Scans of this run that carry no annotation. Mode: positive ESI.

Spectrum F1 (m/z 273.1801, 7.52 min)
104.089;2
110.107;2
112.126;2
135.120;3
146.126;2
168.147;2
177.161;2
209.191;2
211.208;3
212.210;6
229.214;18
230.220;45
231.224;5
247.225;4
248.228;3
271.144;2
271.240;2
273.180;100

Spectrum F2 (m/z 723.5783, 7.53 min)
267.164;41
268.163;16
271.155;14
273.179;16
274.193;11
285.174;28
286.182;11
303.181;13
333.205;13
390.211;11
393.292;13
495.369;100
496.379;21
513.380;20
543.310;13
551.289;11
610.338;12
721.499;27

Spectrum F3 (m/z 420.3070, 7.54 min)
122.095;8
167.036;16
206.119;11
237.188;9
249.145;9
267.165;13
276.861;9
295.149;10
343.219;8
351.140;8
353.303;8
367.975;11
373.124;10
384.317;10
405.298;9
417.296;9
418.304;12
420.306;100

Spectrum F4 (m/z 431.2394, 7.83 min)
109.073;2
209.092;2
226.946;3
237.231;2
251.059;2
277.047;2
299.201;2
301.214;2
303.259;2
311.181;4
344.195;10
345.197;3
347.217;2
399.209;8
403.045;2
415.251;2
428.244;2
431.240;100

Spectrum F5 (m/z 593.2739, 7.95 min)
177.113;6
183.079;6
264.057;7
311.258;5
403.229;6
431.917;6
449.204;10
463.208;7
536.294;6
549.248;10
550.253;5
565.275;15
575.258;12
576.256;9
578.250;36
579.263;10
590.418;6
593.274;100

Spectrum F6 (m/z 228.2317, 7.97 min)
95.090;6
111.120;7
118.964;6
144.093;7
145.929;9
158.962;7
163.939;7
165.103;7
182.197;6
182.956;6
183.069;6
186.113;7
186.950;8
198.113;8
210.213;7
228.231;100

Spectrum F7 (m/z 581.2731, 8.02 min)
105.074;14
161.125;9
163.114;9
288.928;9
300.365;8
311.842;9
311.923;8
446.684;9
454.218;12
479.207;9
492.220;8
509.272;9
525.264;9
526.271;10
553.283;12
558.638;8
579.350;20
581.274;100

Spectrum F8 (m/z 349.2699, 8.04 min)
93.073;9
133.994;10
169.098;6
181.103;7
185.135;6
196.128;10
205.109;7
240.026;8
260.182;6
262.221;10
305.210;6
306.272;6
307.750;9
326.166;7
339.169;8
347.256;7
349.270;100

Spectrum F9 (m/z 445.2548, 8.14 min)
151.146;8
166.130;7
168.093;10
188.112;7
200.145;7
212.093;8
227.950;7
294.134;7
320.063;8
325.211;8
344.194;9
345.206;16
346.196;7
399.286;7
413.227;18
427.388;7
443.323;11
445.256;100

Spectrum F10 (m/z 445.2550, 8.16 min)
146.107;2
165.064;2
182.023;2
183.133;2
245.050;2
261.223;2
276.941;2
288.093;2
295.070;2
344.196;11
346.196;3
375.187;2
385.328;2
401.026;2
413.231;3
414.286;2
441.759;2
445.256;100

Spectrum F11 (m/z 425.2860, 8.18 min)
151.038;10
156.963;10
167.078;10
191.143;10
201.084;11
243.209;10
291.198;13
301.277;11
306.958;10
331.214;10
338.882;11
359.305;10
363.252;15
368.288;10
391.255;28
392.246;11
404.265;10
425.286;100

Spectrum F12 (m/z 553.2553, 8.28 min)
95.009;7
149.027;5
173.126;6
255.182;7
265.181;5
413.869;5
419.169;5
435.112;8
437.253;6
508.218;5
510.976;6
513.481;5
515.201;6
520.618;7
540.008;8
551.245;5
551.352;21
553.257;100

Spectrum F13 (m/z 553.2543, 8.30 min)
182.077;4
216.929;4
226.959;4
271.159;4
278.194;4
283.159;5
307.112;4
343.220;4
419.184;11
440.113;4
479.207;4
501.229;4
504.353;4
509.265;4
550.338;4
551.287;4
551.352;18
553.255;100

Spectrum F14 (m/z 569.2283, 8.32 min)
123.082;8
136.101;9
141.070;9
177.108;9
226.950;9
281.106;9
281.183;8
305.162;11
311.104;15
315.190;9
325.218;10
390.247;8
431.938;8
464.817;8
465.242;8
480.833;9
499.164;10
569.231;100

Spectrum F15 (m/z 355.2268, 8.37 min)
94.010;2
97.025;2
101.038;2
123.120;2
158.967;2
241.026;2
251.094;2
288.921;4
293.254;2
295.289;2
297.279;2
313.302;2
325.205;3
325.235;3
335.290;3
336.301;4
353.256;4
355.228;100

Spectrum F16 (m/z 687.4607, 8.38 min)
226.950;4
240.248;5
264.207;4
272.061;4
274.149;4
276.163;4
299.112;5
313.073;4
322.250;4
347.195;4
355.229;100
356.234;24
357.227;14
358.235;5
524.325;4
683.568;4
684.454;6
685.426;6

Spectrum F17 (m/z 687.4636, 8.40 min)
135.097;4
144.990;5
245.122;5
258.147;5
285.048;5
301.139;4
304.967;6
332.113;5
351.163;5
355.228;100
356.230;25
357.227;11
396.175;5
405.162;6
430.925;5
485.839;5
617.457;5
684.437;9

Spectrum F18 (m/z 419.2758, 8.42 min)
49.050;7
70.971;7
123.113;9
188.866;7
197.013;8
199.130;7
203.101;9
349.188;7
349.658;8
351.115;7
353.266;7
368.166;7
381.183;9
384.251;8
386.701;8
416.193;7
417.314;7
419.276;100

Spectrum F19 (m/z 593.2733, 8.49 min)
93.071;10
255.936;6
348.866;7
447.243;8
460.226;13
461.253;7
473.224;7
475.259;7
505.221;8
519.236;10
533.253;33
533.307;8
534.261;23
547.228;11
548.246;6
560.253;11
591.265;10
593.276;100

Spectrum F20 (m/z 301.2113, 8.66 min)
96.097;1
109.103;2
124.120;2
135.121;2
187.168;2
219.213;1
239.135;2
239.241;1
240.240;5
257.249;9
258.249;32
259.253;5
260.259;1
276.262;2
277.278;1
281.246;2
298.308;2
301.211;100

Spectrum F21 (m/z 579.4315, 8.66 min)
122.859;3
194.126;3
239.234;4
255.891;3
263.159;3
278.101;3
301.210;100
301.290;4
302.215;17
303.213;4
305.196;3
319.177;4
327.225;3
342.250;3
453.164;3
538.455;3
560.347;3
579.433;87

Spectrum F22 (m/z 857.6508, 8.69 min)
189.096;6
234.048;5
277.723;5
301.211;100
302.216;14
349.156;5
407.187;5
433.213;5
436.202;5
550.675;5
551.380;5
579.428;9
585.234;5
599.333;6
839.484;5
839.565;5
853.351;6
857.652;37

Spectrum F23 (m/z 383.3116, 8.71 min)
113.067;6
173.059;6
195.115;6
241.168;6
254.124;5
270.196;5
295.193;13
296.193;6
313.206;12
331.209;9
332.222;10
340.163;6
363.063;5
368.330;5
380.296;10
381.176;7
381.302;8
383.312;100

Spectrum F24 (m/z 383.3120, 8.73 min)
107.087;4
113.069;4
123.113;4
138.047;4
239.139;5
245.100;5
295.195;15
306.299;4
313.207;11
314.209;4
315.118;4
316.296;4
341.109;4
343.227;5
360.242;6
381.274;10
381.310;6
383.312;100

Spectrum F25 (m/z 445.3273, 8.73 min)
263.237;7
276.725;20
285.717;7
294.228;8
295.186;14
296.195;12
296.220;8
301.214;6
303.232;7
313.204;8
314.264;9
405.855;7
413.367;10
413.841;7
415.320;9
422.354;8
443.309;16
445.330;100

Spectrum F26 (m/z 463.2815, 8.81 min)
95.080;23
192.099;23
217.155;33
243.128;27
270.314;25
281.083;23
303.131;31
333.122;34
349.245;23
355.214;25
367.204;25
383.307;35
383.825;25
385.297;25
389.301;25
460.779;23
461.301;65
463.285;100

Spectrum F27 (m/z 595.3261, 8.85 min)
215.948;5
225.131;5
333.266;6
407.213;5
422.246;7
429.122;6
463.153;6
494.264;9
507.289;5
522.299;12
523.304;6
534.261;5
566.291;8
567.287;6
568.302;9
593.267;16
593.430;9
595.329;100

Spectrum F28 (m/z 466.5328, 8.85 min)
97.104;8
183.065;8
211.132;7
214.247;7
223.057;7
254.134;8
265.973;8
270.320;7
273.161;7
280.108;8
321.211;8
322.210;7
328.016;7
340.225;7
343.113;7
449.215;7
464.300;10
466.532;100

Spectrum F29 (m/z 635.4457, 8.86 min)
187.119;13
207.094;11
208.101;11
277.043;11
289.131;10
329.229;13
440.225;10
464.341;15
513.282;11
533.345;31
534.346;15
572.430;10
576.284;12
587.262;11
592.410;14
623.391;14
631.447;11
635.448;100

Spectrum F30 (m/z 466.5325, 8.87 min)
134.100;6
182.084;7
197.983;7
251.062;7
283.246;6
298.213;7
307.865;6
315.267;6
321.212;11
332.675;6
336.175;11
349.330;7
382.185;13
401.281;10
463.280;12
463.777;8
464.304;10
466.534;100

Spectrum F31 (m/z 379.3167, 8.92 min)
135.118;10
145.067;10
158.095;13
203.186;10
205.154;10
223.105;9
281.083;12
298.306;9
302.258;9
303.266;10
313.196;10
319.298;9
331.845;14
337.162;11
339.192;9
340.192;10
376.240;10
379.316;100

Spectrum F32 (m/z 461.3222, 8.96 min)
124.078;5
178.065;4
182.079;5
210.118;5
260.091;5
279.194;5
287.948;4
290.883;4
341.058;4
375.202;4
377.189;5
394.216;4
409.459;5
443.310;10
457.265;6
459.170;4
459.325;4
461.324;100

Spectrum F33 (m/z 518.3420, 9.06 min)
162.057;8
190.049;10
193.198;7
208.058;8
221.065;12
276.083;36
291.107;8
305.155;7
333.271;7
412.934;8
437.303;7
438.294;7
451.203;7
488.536;8
500.333;12
515.371;9
515.910;7
518.344;100

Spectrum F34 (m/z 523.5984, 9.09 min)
140.950;10
221.011;11
230.046;14
257.157;20
267.240;12
269.130;13
271.321;11
337.225;13
428.285;11
430.302;11
443.983;13
461.215;14
504.308;11
512.214;12
518.825;13
521.453;13
521.574;12
523.598;100

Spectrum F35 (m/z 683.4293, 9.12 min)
149.098;11
267.090;9
312.155;11
331.102;8
372.148;8
379.917;8
387.079;9
390.971;10
403.161;9
424.898;8
443.367;8
468.312;9
561.398;9
616.335;8
641.252;10
665.251;8
680.667;8
683.435;100

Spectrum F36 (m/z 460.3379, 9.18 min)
117.072;5
169.116;5
226.959;5
235.099;4
273.178;5
279.151;5
279.196;5
345.868;4
385.236;8
386.251;10
392.976;5
393.207;8
444.356;4
457.285;12
458.275;5
458.309;5
458.350;5
460.339;100

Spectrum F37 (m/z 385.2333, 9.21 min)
143.077;7
147.117;10
154.995;7
157.103;8
167.001;9
181.127;8
238.161;9
239.105;7
269.186;7
274.228;8
315.226;12
316.223;15
354.314;10
382.448;11
383.199;10
383.274;7
383.335;8
385.236;100

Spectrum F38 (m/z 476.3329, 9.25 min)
144.074;9
202.005;10
207.080;8
220.110;8
221.070;10
221.097;10
222.075;100
249.098;9
250.101;9
401.313;9
406.304;9
458.327;28
459.085;9
459.323;15
473.204;9
473.811;10
474.326;14
476.336;83

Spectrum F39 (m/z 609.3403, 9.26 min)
132.987;9
199.082;9
224.054;9
261.110;9
294.066;9
330.176;8
421.244;20
476.252;12
494.269;18
495.369;9
511.813;9
522.296;16
525.374;9
529.359;9
580.296;9
581.309;30
607.419;10
609.343;100

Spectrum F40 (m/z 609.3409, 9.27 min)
195.090;2
407.223;2
421.240;7
422.244;4
449.270;2
476.257;2
479.242;2
494.264;2
522.304;7
523.300;3
553.272;2
580.298;2
581.310;12
582.310;5
591.950;2
606.409;2
607.349;3
609.342;100

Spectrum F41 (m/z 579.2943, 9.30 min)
197.161;9
223.132;8
226.950;12
373.078;9
422.248;10
460.224;15
461.225;11
463.224;13
491.236;9
533.258;14
534.253;12
551.252;8
555.707;8
561.278;22
562.295;12
564.430;8
577.389;11
579.295;100

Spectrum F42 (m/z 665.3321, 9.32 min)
189.044;11
226.951;10
252.894;9
309.092;12
309.166;10
365.102;11
430.923;11
474.196;10
538.312;9
561.281;19
562.286;10
563.288;10
589.286;14
590.288;20
591.289;9
662.302;13
663.442;20
665.336;100

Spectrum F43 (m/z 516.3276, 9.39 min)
111.124;9
138.056;8
146.097;9
188.034;8
206.044;8
219.053;19
248.057;13
274.070;32
274.152;8
275.081;10
318.275;8
335.309;8
382.750;9
451.306;9
480.309;11
481.296;9
498.324;8
516.327;100

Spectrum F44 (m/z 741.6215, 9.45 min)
176.068;4
226.947;4
307.074;5
326.181;5
373.140;5
382.151;4
382.308;100
383.258;6
383.311;41
384.317;7
385.237;15
385.321;5
386.239;5
449.283;5
469.930;4
493.745;4
514.375;4
691.495;5

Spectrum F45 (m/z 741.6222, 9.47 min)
140.898;8
149.132;8
161.062;8
200.957;8
224.114;9
228.166;8
232.140;9
382.310;100
382.439;9
383.261;29
383.312;25
384.301;8
385.230;9
387.244;7
400.202;9
466.531;7
638.464;9
673.495;8

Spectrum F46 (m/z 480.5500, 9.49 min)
109.103;8
158.967;6
197.975;7
209.041;5
242.279;5
270.310;6
271.332;5
284.332;6
289.189;5
313.267;6
351.294;5
408.454;6
441.294;10
459.371;5
466.354;5
473.265;7
477.322;5
480.551;100

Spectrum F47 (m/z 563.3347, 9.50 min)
137.104;10
158.967;9
177.163;8
208.894;8
221.020;8
235.096;8
250.067;8
263.124;8
273.109;9
279.128;8
309.252;13
362.923;17
430.911;10
483.714;9
548.449;9
561.194;9
561.397;13
563.336;100

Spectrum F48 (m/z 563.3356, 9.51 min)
89.894;5
118.058;5
158.965;10
226.952;5
277.242;4
294.938;10
296.333;5
310.101;5
362.923;19
413.246;4
430.915;10
463.218;4
515.318;5
560.332;5
561.340;8
561.378;6
561.416;6
563.338;100

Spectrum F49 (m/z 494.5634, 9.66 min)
156.075;10
158.977;10
209.159;9
226.946;16
271.005;10
288.949;9
323.230;11
359.118;9
362.929;10
363.807;11
366.145;9
395.229;10
453.347;9
453.789;17
461.237;9
491.307;12
492.553;13
494.565;100

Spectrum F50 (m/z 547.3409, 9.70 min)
134.086;4
163.107;4
217.099;4
232.124;4
268.077;5
286.077;5
430.327;5
440.179;5
440.359;4
468.354;6
481.260;5
510.353;4
513.423;4
527.415;4
544.320;4
544.368;7
545.296;5
547.343;100

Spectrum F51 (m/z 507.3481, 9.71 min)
155.106;43
161.096;38
163.043;38
179.121;47
217.118;61
283.109;42
287.208;82
300.196;46
319.832;39
325.258;38
381.190;43
427.355;100
437.241;58
486.422;54
492.543;54
504.331;46
505.337;52
505.373;62

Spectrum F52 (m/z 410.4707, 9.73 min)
101.000;8
141.011;8
149.132;6
165.088;7
171.978;7
174.141;9
184.199;7
244.185;7
245.060;7
275.092;6
295.022;6
333.281;13
341.114;7
341.177;7
362.274;7
393.343;10
408.326;6
410.470;100

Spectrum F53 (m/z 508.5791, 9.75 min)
139.110;7
210.113;8
226.944;13
227.013;6
228.058;8
270.278;8
320.284;6
332.182;7
373.211;7
398.246;6
437.227;9
440.146;6
441.348;12
443.162;6
466.337;7
500.334;7
505.356;7
508.581;100

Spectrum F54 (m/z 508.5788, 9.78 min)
155.072;7
257.310;7
270.310;7
284.305;6
284.335;7
286.686;7
306.021;6
306.320;6
438.269;8
441.323;10
443.321;7
447.799;6
461.373;7
476.327;7
492.538;7
505.383;7
506.424;6
508.581;100

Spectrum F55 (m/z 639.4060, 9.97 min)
106.957;11
159.962;9
189.120;8
219.110;11
226.955;12
241.094;10
267.055;8
283.267;9
311.287;8
321.857;9
356.156;8
369.006;8
430.929;11
502.357;9
569.314;10
571.326;9
637.478;9
639.408;100

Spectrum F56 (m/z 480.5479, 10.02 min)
113.964;5
182.125;7
185.097;7
189.164;5
242.280;11
337.192;6
351.178;7
375.785;6
388.354;6
413.270;20
427.363;7
441.293;6
451.340;6
461.288;6
462.289;6
474.816;6
478.295;5
480.551;100

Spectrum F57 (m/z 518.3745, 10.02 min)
144.076;12
151.080;12
177.108;14
249.061;24
254.089;12
305.131;41
306.129;18
361.192;75
362.199;42
418.260;14
451.374;44
452.377;21
473.317;100
474.326;38
485.295;12
485.444;12
515.282;13
516.363;14

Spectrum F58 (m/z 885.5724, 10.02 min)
226.952;8
335.112;7
404.909;6
413.263;36
414.261;9
415.192;6
431.913;7
440.267;7
494.564;10
495.299;100
496.301;29
497.300;8
498.315;11
524.225;7
561.280;6
578.838;8
612.896;8
815.502;7

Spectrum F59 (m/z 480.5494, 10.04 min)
123.040;4
135.044;6
135.077;5
201.041;5
226.959;5
258.275;5
270.309;5
285.118;4
300.165;5
335.148;4
392.254;4
413.277;4
414.262;5
441.316;4
461.288;4
477.296;4
478.396;4
480.548;100

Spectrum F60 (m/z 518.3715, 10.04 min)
270.313;59
288.928;35
289.185;45
305.131;58
349.170;32
362.301;35
369.216;47
399.215;34
400.699;32
451.375;87
452.377;55
452.418;43
453.327;34
473.313;100
474.326;34
515.275;43
516.280;50
516.552;41

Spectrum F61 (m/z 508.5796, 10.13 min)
175.032;6
200.103;6
226.943;12
270.310;5
286.875;5
298.932;7
347.132;6
417.745;7
428.318;6
428.363;6
434.892;5
452.825;5
468.358;5
504.130;6
505.328;7
506.330;6
506.552;6
508.580;100

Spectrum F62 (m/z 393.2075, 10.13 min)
139.075;7
149.023;8
167.026;7
183.117;6
188.104;7
226.959;8
252.888;6
323.193;6
325.060;7
327.232;7
362.699;8
373.358;7
390.856;8
391.193;9
391.272;7
393.211;100

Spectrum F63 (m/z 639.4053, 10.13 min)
200.957;8
207.100;8
230.124;9
284.285;7
333.976;8
364.015;7
436.216;8
468.816;8
477.254;9
507.388;8
553.331;8
569.300;10
570.301;8
579.289;11
603.427;15
637.299;23
637.418;8
639.408;100

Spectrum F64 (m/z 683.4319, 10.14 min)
119.083;7
157.021;7
226.951;7
249.148;8
343.194;7
343.238;8
411.843;7
437.153;8
451.923;8
479.235;9
505.368;7
580.310;9
613.334;8
650.934;7
661.447;7
681.336;10
681.545;11
683.433;100

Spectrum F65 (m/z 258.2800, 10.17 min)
118.968;43
127.080;40
137.155;35
142.942;41
146.960;34
174.128;34
189.096;37
256.266;98
258.280;100

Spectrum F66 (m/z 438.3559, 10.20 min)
95.086;34
96.096;19
102.056;20
120.089;19
149.129;18
153.016;18
156.107;18
173.071;19
215.200;19
245.062;22
303.270;26
360.325;23
378.336;100
379.332;19
396.346;56
420.342;58
436.321;19
438.350;27

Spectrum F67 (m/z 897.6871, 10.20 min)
209.075;9
226.949;19
288.915;8
355.251;8
400.313;9
404.897;9
418.864;8
427.278;13
439.808;8
443.153;8
460.340;100
461.339;32
480.556;12
495.032;9
575.534;9
783.789;8
894.099;8
895.580;12

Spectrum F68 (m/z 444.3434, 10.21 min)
93.069;5
96.051;6
128.055;6
139.100;5
149.022;5
197.141;5
265.126;7
306.888;10
362.342;19
371.235;5
400.357;5
407.227;6
441.267;7
441.352;5
441.770;6
441.842;6
442.302;5
444.344;100

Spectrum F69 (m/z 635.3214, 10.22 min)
226.951;6
430.915;3
447.220;2
460.218;3
461.232;3
473.230;2
507.271;2
517.260;2
533.252;4
534.253;2
561.284;20
562.288;11
563.297;9
564.304;5
589.278;2
607.287;3
608.291;2
635.321;100

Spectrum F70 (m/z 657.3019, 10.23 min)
173.086;4
302.141;5
313.728;5
314.850;5
349.207;5
381.882;4
456.850;5
522.772;5
524.817;6
536.171;5
539.241;6
585.320;5
588.338;5
620.908;6
654.424;5
654.636;4
655.288;5
657.302;100

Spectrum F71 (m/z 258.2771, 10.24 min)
163.150;83
187.054;64
192.963;90
194.162;61
217.856;78
256.295;83
258.278;100

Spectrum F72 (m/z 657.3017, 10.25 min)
237.069;3
263.127;2
270.313;3
319.213;3
320.863;4
348.241;3
362.923;4
388.982;3
419.333;2
469.182;3
502.727;3
531.348;3
539.239;6
571.335;3
585.282;3
613.401;3
623.490;3
657.305;100

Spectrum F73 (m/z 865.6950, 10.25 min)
158.964;5
195.062;3
226.954;6
231.085;3
362.341;3
384.321;5
385.330;3
388.852;5
428.285;3
444.344;100
445.347;28
446.352;10
447.347;8
493.236;3
646.387;4
657.313;4
658.309;6
680.324;3

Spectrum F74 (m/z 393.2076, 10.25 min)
105.066;5
145.103;6
157.103;5
158.969;5
165.164;5
173.128;10
215.069;5
245.156;6
247.248;7
253.069;6
314.755;18
315.305;4
316.208;6
325.071;5
329.326;5
391.187;5
391.255;5
393.209;100

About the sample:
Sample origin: Cyanobacteria
Mass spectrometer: maXis
Preparation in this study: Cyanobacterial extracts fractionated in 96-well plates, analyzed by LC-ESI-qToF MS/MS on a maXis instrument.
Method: LC-ESI-qToF MS/MS, maXis
Data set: Cyanobacteria
